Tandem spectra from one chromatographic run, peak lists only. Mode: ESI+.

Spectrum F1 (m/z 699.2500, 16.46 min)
183.0208 = 18, 370.2025 = 16, 518.6069 = 25,
519.4944 = 17, 529.9033 = 14, 587.4464 = 25,
611.4678 = 20, 612.3908 = 27, 629.8961 = 19,
639.3205 = 100, 640.4958 = 39, 667.1753 = 14,
669.3962 = 40, 681.4492 = 24

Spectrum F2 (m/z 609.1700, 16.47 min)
149.0446 = 19, 163.0604 = 100, 164.0598 = 14,
165.0570 = 23, 181.0709 = 22, 225.0427 = 14,
237.0792 = 46, 238.0804 = 14, 239.0758 = 21,
281.0506 = 20, 283.0484 = 15, 299.0623 = 11,
311.0976 = 12, 313.0954 = 12

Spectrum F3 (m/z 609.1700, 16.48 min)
133.1074 = 8, 148.9993 = 9, 163.0056 = 100,
164.0235 = 23, 164.9893 = 23, 237.0778 = 98,
238.0829 = 40, 239.0823 = 58, 311.1381 = 58,
312.1377 = 31, 313.2157 = 77, 385.0616 = 45,
386.1085 = 35, 387.1171 = 98

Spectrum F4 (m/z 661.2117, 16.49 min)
239.0259 = 7, 240.0662 = 4, 241.1374 = 3,
611.2687 = 5, 612.3203 = 13, 613.1231 = 100

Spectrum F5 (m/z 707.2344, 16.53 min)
184.0730 = 100, 185.0770 = 30, 186.0779 = 16,
239.0741 = 6, 270.0699 = 5, 458.4528 = 5,
478.0568 = 7, 510.1308 = 5, 524.5039 = 14,
536.4054 = 5, 642.4496 = 5, 648.4944 = 14

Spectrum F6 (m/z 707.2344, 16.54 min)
183.9685 = 59, 185.0296 = 20, 186.0099 = 8,
647.4142 = 17, 648.5062 = 100, 649.2715 = 8,
651.3476 = 42, 658.2279 = 13, 664.6185 = 9,
671.5667 = 7, 672.4557 = 9, 688.5269 = 13,
689.5621 = 35, 690.3483 = 9

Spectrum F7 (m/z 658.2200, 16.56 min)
163.0603 = 6, 237.0792 = 100, 238.0796 = 31,
239.0756 = 43, 311.0979 = 5, 313.0945 = 4

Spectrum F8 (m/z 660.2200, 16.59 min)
163.0605 = 7, 165.0573 = 5, 237.0792 = 97,
238.0795 = 49, 239.0757 = 100, 240.0766 = 23,
241.0717 = 11, 312.0979 = 3, 313.0951 = 6

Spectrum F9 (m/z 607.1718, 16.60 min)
149.0448 = 22, 163.0603 = 100, 181.0709 = 18,
207.0323 = 7, 221.0841 = 9, 225.0426 = 19,
237.0793 = 57, 241.0376 = 4, 281.0510 = 30,
297.0453 = 5, 299.0616 = 21, 311.0979 = 24,
341.0173 = 6, 355.0703 = 5

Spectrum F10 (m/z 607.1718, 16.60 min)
132.9370 = 5, 148.9668 = 5, 162.9395 = 77,
180.9811 = 6, 236.9897 = 100, 281.0776 = 7,
311.0026 = 79, 355.1422 = 4, 384.9960 = 78,
429.0797 = 3, 503.0344 = 3

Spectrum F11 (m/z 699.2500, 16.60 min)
355.0477 = 81, 356.0609 = 60, 384.2656 = 43,
385.1431 = 26, 428.3802 = 29, 569.2034 = 20,
577.8950 = 100, 594.9728 = 34, 596.0500 = 27,
617.1915 = 27, 639.4820 = 16, 655.8902 = 16,
664.3183 = 18, 669.8567 = 41

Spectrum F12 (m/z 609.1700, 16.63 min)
149.0447 = 19, 163.0603 = 100, 164.0599 = 9,
165.0569 = 19, 181.0711 = 15, 225.0425 = 13,
237.0794 = 38, 238.0811 = 12, 239.0766 = 15,
281.0508 = 17, 283.0486 = 12, 299.0618 = 11,
311.0973 = 9, 313.0951 = 10

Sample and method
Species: Homo sapiens
Instrument: LTQ Velos ETD
Method: LC-MS/MS lipidomics, positive mode
Clinical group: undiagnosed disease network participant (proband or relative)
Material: blood plasma
Project: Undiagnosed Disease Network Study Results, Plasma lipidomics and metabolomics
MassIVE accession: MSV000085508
